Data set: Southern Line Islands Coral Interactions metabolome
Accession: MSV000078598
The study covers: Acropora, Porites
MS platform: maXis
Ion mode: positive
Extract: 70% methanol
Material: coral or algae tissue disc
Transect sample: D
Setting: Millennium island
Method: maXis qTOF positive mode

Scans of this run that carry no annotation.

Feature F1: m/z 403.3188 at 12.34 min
123.076 (19), 129.989 (20), 141.107 (21), 162.175 (19), 191.066 (18), 195.069 (17), 195.102 (17), 237.149 (17), 261.148 (21), 287.148 (17), 291.128 (18), 295.153 (18), 303.153 (19), 317.207 (27), 319.226 (20), 333.167 (31), 345.234 (20), 359.218 (21), 385.186 (17), 401.218 (27), 401.272 (36), 403.315 (100)

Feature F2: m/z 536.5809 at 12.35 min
76.108 (34), 109.100 (33), 158.963 (39), 254.283 (62), 256.264 (69), 282.317 (81), 283.323 (39), 284.293 (56), 285.298 (44), 292.250 (29), 333.209 (34), 349.258 (29), 350.213 (28), 365.145 (39), 492.550 (72), 495.264 (29), 533.311 (40), 534.342 (29), 534.391 (53), 534.560 (98), 534.609 (29), 536.588 (100)

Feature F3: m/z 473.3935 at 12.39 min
116.056 (48), 137.055 (25), 145.027 (26), 158.964 (25), 172.112 (30), 193.078 (37), 217.096 (24), 226.961 (25), 241.073 (37), 252.231 (33), 254.106 (29), 271.092 (24), 375.251 (37), 383.246 (26), 413.083 (24), 413.338 (49), 431.294 (26), 457.325 (32), 470.505 (27), 471.296 (31), 471.371 (37), 473.393 (100)

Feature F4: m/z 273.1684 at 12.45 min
93.010 (38), 102.096 (40), 111.039 (39), 120.003 (10), 121.102 (35), 133.104 (36), 134.088 (15), 150.094 (33), 179.152 (42), 185.124 (25), 187.828 (23), 195.095 (35), 212.019 (21), 258.221 (25), 271.146 (32), 273.170 (100)

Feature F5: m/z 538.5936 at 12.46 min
157.958 (23), 163.077 (20), 191.107 (20), 238.117 (22), 243.097 (21), 254.281 (33), 255.292 (32), 256.266 (48), 268.299 (22), 282.310 (74), 283.311 (21), 284.296 (36), 285.298 (29), 335.186 (27), 387.186 (22), 482.526 (33), 495.262 (24), 498.277 (20), 535.320 (43), 535.352 (25), 536.606 (61), 538.587 (100)

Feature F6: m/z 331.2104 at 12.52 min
107.088 (7), 113.053 (6), 122.098 (9), 124.046 (6), 132.984 (6), 137.135 (7), 141.950 (7), 149.061 (6), 163.099 (6), 175.107 (6), 177.130 (8), 185.014 (11), 190.161 (6), 209.867 (7), 219.136 (6), 240.265 (8), 273.168 (15), 277.119 (6), 297.112 (7), 307.975 (8), 329.182 (14), 331.207 (100)

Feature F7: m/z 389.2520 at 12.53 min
123.039 (8), 127.112 (6), 132.986 (7), 178.985 (5), 214.008 (5), 222.113 (5), 235.130 (5), 262.159 (5), 277.141 (5), 285.189 (6), 287.152 (5), 295.190 (5), 297.215 (5), 303.226 (8), 321.161 (5), 322.144 (6), 333.272 (6), 340.136 (5), 346.705 (5), 387.229 (27), 387.275 (7), 389.247 (100)

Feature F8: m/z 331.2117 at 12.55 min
109.095 (45), 115.056 (43), 132.984 (100), 175.063 (46), 193.112 (45), 195.131 (38), 197.085 (54), 198.995 (49), 205.078 (61), 234.171 (57), 247.120 (58), 247.962 (48), 252.742 (42), 261.065 (57), 265.113 (71), 273.077 (51), 273.169 (56), 275.113 (35), 277.134 (39), 301.151 (45), 329.197 (31), 329.702 (67)

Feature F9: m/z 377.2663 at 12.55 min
97.065 (24), 109.097 (23), 123.081 (30), 135.113 (23), 140.051 (23), 163.069 (26), 179.064 (23), 201.039 (26), 204.067 (23), 207.099 (34), 217.086 (27), 225.102 (24), 241.121 (31), 263.163 (45), 289.207 (24), 315.182 (25), 317.121 (29), 361.175 (27), 363.167 (26), 375.173 (23), 375.232 (100), 377.270 (37)

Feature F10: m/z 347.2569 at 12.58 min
119.085 (100), 123.080 (62), 160.114 (59), 193.085 (50), 199.065 (61), 205.049 (47), 209.070 (50), 231.090 (63), 233.079 (74), 247.129 (61), 261.062 (49), 269.114 (57), 273.161 (58), 281.137 (59), 285.227 (59), 288.162 (61), 289.180 (62), 291.153 (63), 291.177 (72), 312.231 (49), 345.126 (57), 345.175 (76)

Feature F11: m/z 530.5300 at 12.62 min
175.070 (49), 189.127 (47), 191.062 (49), 226.255 (47), 226.949 (51), 252.124 (52), 262.152 (49), 306.102 (52), 320.264 (48), 321.242 (46), 420.412 (47), 443.338 (52), 471.432 (48), 476.259 (48), 488.419 (53), 496.316 (51), 499.287 (48), 506.110 (62), 513.403 (49), 527.346 (68), 527.438 (100), 528.403 (58)

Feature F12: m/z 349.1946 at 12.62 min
109.097 (46), 134.101 (43), 136.075 (45), 139.074 (39), 161.150 (73), 163.068 (43), 179.063 (43), 189.105 (49), 207.097 (72), 221.186 (39), 235.124 (44), 243.139 (39), 249.109 (54), 257.126 (44), 279.190 (39), 291.223 (41), 293.176 (48), 303.219 (44), 305.169 (39), 330.181 (43), 334.201 (39), 347.200 (100)
